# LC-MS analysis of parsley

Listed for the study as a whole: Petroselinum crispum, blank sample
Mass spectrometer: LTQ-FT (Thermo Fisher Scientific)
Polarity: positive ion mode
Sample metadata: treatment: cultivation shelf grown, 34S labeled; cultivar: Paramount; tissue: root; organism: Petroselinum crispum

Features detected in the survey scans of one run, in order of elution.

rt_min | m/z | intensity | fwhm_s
86.96 | 425.3204 | 8.2e4 | 9
86.96 | 520.3395 | 8.0e4 | 19
86.96 | 973.6889 | 7.8e4 | 16
86.96 | 225.1630 | 6.4e4 | 13
86.96 | 480.8123 | 5.8e4 | 23
86.96 | 539.6101 | 5.5e4 | 17
86.96 | 448.2595 | 5.2e4 | 25
86.96 | 325.2273 | 5.0e4 | 15
86.96 | 387.2315 | 4.9e4 | 25
86.96 | 450.2241 | 4.7e4 | 27
86.96 | 520.9680 | 4.4e4 | 12
86.96 | 327.4962 | 4.2e4 | 22
86.96 | 463.7588 | 4.0e4 | 11
86.96 | 789.5536 | 3.8e4 | 26
86.98 | 1122.3584 | 1.3e5 | 24
86.98 | 485.3317 | 1.2e5 | 27
86.98 | 520.3785 | 1.1e5 | 15
86.98 | 847.0696 | 1.0e5 | 27
86.98 | 993.6969 | 9.6e4 | 20
86.98 | 1129.4094 | 8.0e4 | 20
86.98 | 519.9631 | 7.9e4 | 24
86.98 | 786.5158 | 7.2e4 | 22
86.98 | 963.5339 | 7.0e4 | 27
86.98 | 761.5509 | 6.7e4 | 13
86.98 | 564.7211 | 6.5e4 | 24
86.98 | 840.1421 | 6.2e4 | 28
86.98 | 517.5930 | 5.6e4 | 27
86.98 | 933.6530 | 5.2e4 | 21
86.98 | 1065.7126 | 5.0e4 | 16
86.98 | 748.5265 | 5.0e4 | 11
86.98 | 527.0722 | 4.8e4 | 28
86.98 | 834.5546 | 4.7e4 | 19
86.98 | 513.2635 | 4.0e4 | 7
86.98 | 770.5137 | 3.1e4 | 7
87.00 | 1084.7276 | 1.2e5 | 16
87.00 | 763.5492 | 1.2e5 | 19
87.00 | 846.0729 | 1.2e5 | 27
87.00 | 518.0901 | 1.1e5 | 27
87.00 | 483.7232 | 1.1e5 | 28
87.00 | 518.8377 | 1.1e5 | 27
87.00 | 615.7940 | 9.7e4 | 25
87.00 | 481.7788 | 9.6e4 | 24
87.00 | 425.3260 | 9.4e4 | 13
87.00 | 480.4913 | 9.1e4 | 27
87.00 | 519.5875 | 9.0e4 | 28
87.00 | 450.5061 | 8.7e4 | 23
87.00 | 266.1901 | 8.5e4 | 5
87.00 | 225.1637 | 8.0e4 | 17
87.00 | 482.1017 | 7.9e4 | 28
87.00 | 560.7581 | 7.7e4 | 25
87.00 | 615.4035 | 6.5e4 | 13
87.00 | 841.1252 | 6.3e4 | 23
87.00 | 555.3624 | 6.2e4 | 20
87.00 | 451.0712 | 5.2e4 | 24
87.00 | 269.8065 | 4.8e4 | 19
87.00 | 359.7298 | 4.8e4 | 27
87.00 | 449.3800 | 4.6e4 | 19
87.00 | 632.4091 | 4.5e4 | 22
87.00 | 541.1849 | 3.9e4 | 11
87.00 | 397.6380 | 3.7e4 | 15
87.02 | 1004.7143 | 1.2e5 | 17
87.02 | 1105.7871 | 1.0e5 | 12
87.02 | 921.4980 | 1.0e5 | 9
87.02 | 966.1228 | 1.0e5 | 27
87.02 | 614.3983 | 9.8e4 | 16
87.02 | 1353.9983 | 9.5e4 | 21
87.02 | 561.6339 | 9.2e4 | 23
87.02 | 1348.9158 | 9.2e4 | 27
87.02 | 479.8500 | 9.0e4 | 28
87.02 | 509.3607 | 8.8e4 | 25
87.02 | 751.7737 | 8.7e4 | 27
87.02 | 845.0787 | 8.1e4 | 27
87.02 | 960.9592 | 7.9e4 | 28
87.02 | 483.0733 | 7.8e4 | 28
87.02 | 562.5125 | 6.8e4 | 26
87.02 | 480.1704 | 6.7e4 | 26
87.02 | 1156.8194 | 6.2e4 | 13
87.02 | 495.2526 | 5.8e4 | 16
87.02 | 1013.7136 | 5.6e4 | 21
87.02 | 450.7885 | 5.6e4 | 31
87.02 | 611.3886 | 5.1e4 | 11
87.02 | 564.2780 | 5.0e4 | 30
87.02 | 539.5857 | 4.9e4 | 12
87.02 | 559.8848 | 4.5e4 | 30
87.02 | 787.5806 | 4.2e4 | 20
87.02 | 269.7959 | 4.2e4 | 9
87.02 | 452.3310 | 4.1e4 | 27
87.02 | 856.5674 | 4.0e4 | 20
87.02 | 952.6213 | 4.0e4 | 20
87.02 | 525.3516 | 3.6e4 | 12
87.05 | 763.5311 | 1.3e5 | 19
87.05 | 931.6618 | 1.2e5 | 20
87.05 | 613.6922 | 1.2e5 | 28
87.05 | 394.9358 | 1.0e5 | 20
87.05 | 997.5990 | 1.0e5 | 12
87.05 | 658.4257 | 1.0e5 | 23
87.05 | 425.3143 | 9.5e4 | 21
87.05 | 671.9627 | 9.2e4 | 28
87.05 | 517.3454 | 9.2e4 | 17
87.05 | 1343.8779 | 9.0e4 | 26
